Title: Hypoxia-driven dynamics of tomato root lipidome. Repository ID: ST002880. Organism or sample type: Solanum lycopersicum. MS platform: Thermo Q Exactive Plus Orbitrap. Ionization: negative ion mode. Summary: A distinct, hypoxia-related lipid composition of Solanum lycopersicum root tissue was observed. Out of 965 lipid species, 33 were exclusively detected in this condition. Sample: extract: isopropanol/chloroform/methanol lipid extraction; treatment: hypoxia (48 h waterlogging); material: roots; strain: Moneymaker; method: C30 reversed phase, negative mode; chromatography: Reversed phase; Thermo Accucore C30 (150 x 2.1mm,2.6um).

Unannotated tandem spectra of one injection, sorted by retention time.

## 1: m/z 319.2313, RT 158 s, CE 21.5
59.0124/0.02
112.9838/0.03
159.8708/0.03
258.0969/0.03
319.2306/1.00

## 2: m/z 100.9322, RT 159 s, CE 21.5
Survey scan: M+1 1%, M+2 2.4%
70.5465/0.02
100.9322/1.00

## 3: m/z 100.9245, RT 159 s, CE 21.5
70.1637/0.05
100.9246/1.00

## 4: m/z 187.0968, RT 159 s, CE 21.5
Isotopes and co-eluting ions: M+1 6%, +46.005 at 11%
51.9024/0.02
59.0122/0.03
79.0199/0.02
97.9298/0.02
99.9242/0.04
113.9250/0.09
116.9275/0.03
125.0960/0.50
126.0993/0.03
142.8966/0.02
142.9277/0.02
143.1072/0.03
143.8978/0.04
158.8920/0.04
159.8930/0.09
169.0857/0.02
187.0970/1.00

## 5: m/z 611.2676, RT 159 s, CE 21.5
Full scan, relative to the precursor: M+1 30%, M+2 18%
100.9323/0.19
114.8895/0.10
115.9194/0.46
158.9744/1.00
288.1709/0.09
294.8752/0.11
418.8697/0.10
431.1060/0.12
451.1653/0.11
526.9686/0.10

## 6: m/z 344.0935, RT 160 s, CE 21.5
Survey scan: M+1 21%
89.0549/0.07
99.9244/0.46
100.9319/0.15
115.9195/0.48
144.9221/0.46
147.9197/0.10
148.9181/0.16
149.9363/0.42
193.9254/0.32
194.9267/0.07
209.8680/0.22
212.8059/0.07
227.0084/0.08
299.0958/1.00

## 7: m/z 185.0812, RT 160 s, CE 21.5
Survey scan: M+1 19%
68.9944/0.75
68.9986/1.00
69.0289/0.06
99.9243/0.11
110.0334/0.06
113.0965/0.06
123.0801/0.11
125.0959/0.16
140.8987/0.14
141.0910/0.66
141.9046/0.08
144.8978/0.07
156.8933/0.32
185.0810/0.63

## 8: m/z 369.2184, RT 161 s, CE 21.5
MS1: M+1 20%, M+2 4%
96.9682/0.32
221.8694/0.25
233.1666/0.30
294.3045/0.29
295.1816/0.56
304.2650/0.29
347.6736/0.29
369.2133/1.00

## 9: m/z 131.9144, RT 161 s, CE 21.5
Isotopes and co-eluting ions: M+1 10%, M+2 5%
70.0343/0.06
99.9244/0.08
100.9323/0.05
115.9194/1.00

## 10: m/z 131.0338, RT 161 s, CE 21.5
85.0645/0.12
87.0436/0.25
98.9374/0.05
99.9244/0.44
113.0238/0.05
113.9249/1.00
131.0337/0.14

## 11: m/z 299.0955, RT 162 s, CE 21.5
75.0072/0.02
90.9223/0.02
99.9245/0.02
100.9322/0.02
115.9193/0.01
116.9274/0.17
149.9361/0.02
153.8025/0.02
255.1065/0.02
299.0958/1.00

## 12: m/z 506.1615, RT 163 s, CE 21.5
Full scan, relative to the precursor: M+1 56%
99.9244/0.71
100.9325/0.16
115.9194/0.40
116.9269/0.08
144.9223/0.59
281.2491/0.38
299.2926/0.07
461.1646/1.00

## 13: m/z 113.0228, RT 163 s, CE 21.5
68.9943/1.00
69.7187/0.02

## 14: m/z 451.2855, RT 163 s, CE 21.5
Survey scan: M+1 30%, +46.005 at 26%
451.1552/0.01
451.1804/0.01
451.2855/1.00
451.4169/0.01

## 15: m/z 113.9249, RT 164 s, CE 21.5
68.9943/0.24
69.9976/0.20
97.9299/0.11
103.1127/0.01
113.9249/1.00

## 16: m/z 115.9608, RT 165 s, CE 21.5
99.9244/1.00

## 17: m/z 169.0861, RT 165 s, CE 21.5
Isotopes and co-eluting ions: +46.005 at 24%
71.0487/0.06
97.0645/0.05
125.0594/0.05
125.0959/1.00
169.0863/0.28

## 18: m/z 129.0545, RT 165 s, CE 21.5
70.0393/1.00
84.9837/0.09
85.0280/0.17
97.9773/0.11
99.9243/0.36
129.0542/0.23

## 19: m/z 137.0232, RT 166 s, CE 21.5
78.0850/0.17
87.9924/0.14
93.0332/0.86
108.0205/0.24
137.0231/1.00

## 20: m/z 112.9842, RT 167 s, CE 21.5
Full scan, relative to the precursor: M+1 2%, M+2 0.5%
68.9942/1.00
69.1136/0.06
112.9843/0.10

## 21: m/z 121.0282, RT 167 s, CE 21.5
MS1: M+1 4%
94.0284/0.03
121.0282/1.00

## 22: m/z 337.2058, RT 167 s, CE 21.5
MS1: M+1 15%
54.9691/0.01
75.0074/0.01
208.0479/0.01
246.8233/0.04
337.2056/1.00

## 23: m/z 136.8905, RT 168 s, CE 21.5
59.0722/0.03
71.0195/0.14
75.0011/0.03
88.1101/0.03
93.0333/0.18
130.1371/0.03
136.8905/1.00

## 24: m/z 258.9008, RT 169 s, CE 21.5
70.8833/0.02
99.9243/0.06
200.8583/1.00

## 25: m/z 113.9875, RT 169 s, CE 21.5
68.9943/1.00
69.9976/0.96
88.0575/0.04
97.9299/0.52
113.9876/0.24

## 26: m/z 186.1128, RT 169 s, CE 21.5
52.9841/0.03
125.0959/0.78
127.8883/0.04
142.8968/0.04
158.8920/0.11
186.1128/1.00

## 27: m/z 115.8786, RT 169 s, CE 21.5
99.9244/1.00

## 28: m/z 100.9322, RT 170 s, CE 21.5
70.5438/0.01
70.5482/0.02
100.9322/1.00

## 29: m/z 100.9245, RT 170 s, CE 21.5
99.9244/0.38
100.9029/0.01
100.9246/0.40
100.9322/1.00
100.9646/0.01
101.0229/0.01

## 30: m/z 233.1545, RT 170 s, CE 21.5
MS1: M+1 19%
57.0328/0.01
83.0485/0.01
99.0076/0.01
188.9412/0.01
233.1544/1.00

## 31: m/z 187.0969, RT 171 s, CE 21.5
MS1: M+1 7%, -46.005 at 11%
59.0122/0.02
97.9302/0.03
98.9378/0.02
99.9244/0.03
113.9248/0.06
115.9191/0.03
116.9275/0.03
125.0959/0.41
126.0996/0.02
142.8974/0.03
142.9267/0.02
143.1064/0.02
143.8979/0.05
149.8565/0.02
158.8919/0.06
159.8926/0.08
169.0857/0.02
187.0969/1.00

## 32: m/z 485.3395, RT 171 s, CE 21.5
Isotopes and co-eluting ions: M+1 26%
69.9877/0.14
214.0487/0.02
288.2928/1.00
485.3388/0.35

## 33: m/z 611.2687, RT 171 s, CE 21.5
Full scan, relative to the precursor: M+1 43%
74.9598/0.15
75.0429/0.14
99.9733/0.17
115.9196/0.38
158.9745/1.00
237.8814/0.15
328.6988/0.17
395.4808/0.17
487.0759/0.18
603.2580/0.16

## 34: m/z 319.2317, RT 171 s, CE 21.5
112.9842/0.03
227.8302/0.02
243.8153/0.03
257.1761/0.03
319.2312/1.00

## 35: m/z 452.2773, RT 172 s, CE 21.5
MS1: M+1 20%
196.0374/0.06
255.2329/0.76
452.2827/1.00

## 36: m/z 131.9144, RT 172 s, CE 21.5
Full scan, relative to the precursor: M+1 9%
99.9244/0.09
100.9320/0.06
115.9194/1.00

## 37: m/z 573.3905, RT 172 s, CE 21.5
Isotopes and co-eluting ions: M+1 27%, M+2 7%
57.0423/0.05
70.0323/0.06
70.0365/0.05
242.0802/0.02
288.2926/0.72
513.3693/1.00

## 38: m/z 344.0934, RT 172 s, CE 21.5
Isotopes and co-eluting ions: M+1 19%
69.0055/0.98
69.0098/0.68
99.9243/0.56
100.9318/0.16
115.9192/0.52
144.9223/0.26
147.9203/0.11
148.9178/0.12
149.9360/0.32
193.9260/0.20
209.8679/0.17
299.0955/1.00

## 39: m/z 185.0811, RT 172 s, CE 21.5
81.9566/0.08
115.0387/0.08
123.0801/0.17
125.0960/0.31
140.8985/0.33
141.0907/1.00
156.8940/0.50
185.0809/0.95

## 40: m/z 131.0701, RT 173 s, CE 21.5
59.0122/0.04
85.0640/0.07
87.0437/0.23
98.9379/0.06
99.9244/0.58
113.9249/1.00
131.0699/0.20

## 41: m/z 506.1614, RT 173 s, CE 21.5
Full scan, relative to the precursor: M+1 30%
58.8998/0.07
99.9245/0.75
100.9319/0.12
102.9682/0.07
115.9196/0.45
116.9270/0.09
144.9224/0.58
220.9435/0.06
271.9003/0.06
281.2482/0.54
461.1641/1.00

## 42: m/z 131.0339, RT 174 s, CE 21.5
78.0667/0.04
85.0643/0.10
87.0437/0.22
98.9378/0.08
99.9243/0.43
113.9249/1.00
131.0336/0.12

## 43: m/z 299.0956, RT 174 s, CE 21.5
70.0396/0.13
70.0439/0.05
115.9190/0.03
116.9270/0.14
131.1001/0.02
149.9360/0.02
299.0957/1.00

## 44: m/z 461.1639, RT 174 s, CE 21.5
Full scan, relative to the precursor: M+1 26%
86.0561/0.03
116.9273/0.20
223.2131/0.03
313.7950/0.03
451.8192/0.03
461.1637/1.00

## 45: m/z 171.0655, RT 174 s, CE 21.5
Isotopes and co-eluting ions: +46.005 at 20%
99.9237/0.09
109.0645/0.11
115.9191/0.15
118.0537/0.12
127.0753/1.00
127.1116/0.15
171.0653/0.44

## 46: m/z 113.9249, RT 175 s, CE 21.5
51.9649/0.01
68.9943/0.24
69.9976/0.20
91.0972/0.01
97.9298/0.11
113.9249/1.00

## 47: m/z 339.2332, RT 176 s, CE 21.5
69.9263/0.45
69.9304/0.12
212.1052/0.06
248.8265/0.13
331.0743/0.07
339.2341/1.00

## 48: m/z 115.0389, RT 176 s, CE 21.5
68.9943/0.10
97.9299/0.09
99.9244/1.00

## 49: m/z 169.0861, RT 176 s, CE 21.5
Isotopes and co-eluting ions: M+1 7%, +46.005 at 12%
70.0389/0.32
97.0644/0.06
110.1257/0.03
125.0959/1.00
169.0862/0.31

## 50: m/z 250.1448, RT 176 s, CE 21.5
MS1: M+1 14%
70.9877/0.09
88.8624/0.01
103.9184/0.03
112.9840/0.02
128.1468/0.02
129.0181/0.03
192.0959/0.02
204.9799/0.03
250.1447/1.00

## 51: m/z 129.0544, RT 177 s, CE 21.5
68.9825/1.00
78.9729/0.04
84.9368/0.03
84.9837/0.05
85.0281/0.05
99.9242/0.08
129.0543/0.10

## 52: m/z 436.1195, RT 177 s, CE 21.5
61.0391/0.18
65.0179/0.19
99.9243/1.00
115.9190/0.66
144.9221/0.76
184.1982/0.19
376.8337/0.20
391.1218/0.93

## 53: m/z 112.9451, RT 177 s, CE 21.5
68.9943/1.00

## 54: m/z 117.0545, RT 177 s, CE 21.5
71.0577/0.05
99.9244/1.00
100.9243/0.15

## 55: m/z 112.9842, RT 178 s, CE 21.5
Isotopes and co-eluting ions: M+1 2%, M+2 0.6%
68.9943/1.00
112.9843/0.09

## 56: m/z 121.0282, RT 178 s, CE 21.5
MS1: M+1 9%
61.9881/0.01
94.0285/0.02
121.0282/1.00

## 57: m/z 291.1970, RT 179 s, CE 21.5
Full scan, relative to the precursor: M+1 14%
171.1017/1.00
226.2811/0.06
246.8950/0.05
258.8754/0.07
291.1973/0.54

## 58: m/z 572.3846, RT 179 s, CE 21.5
56.9303/0.06
70.9012/0.14
207.9361/0.03
216.0750/0.03
287.2861/0.35
288.2915/0.06
512.3629/1.00
512.4390/0.06
513.3680/0.24

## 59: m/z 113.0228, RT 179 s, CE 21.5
68.9942/1.00

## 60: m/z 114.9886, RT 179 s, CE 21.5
68.9943/0.07
97.9301/0.09
99.9244/1.00
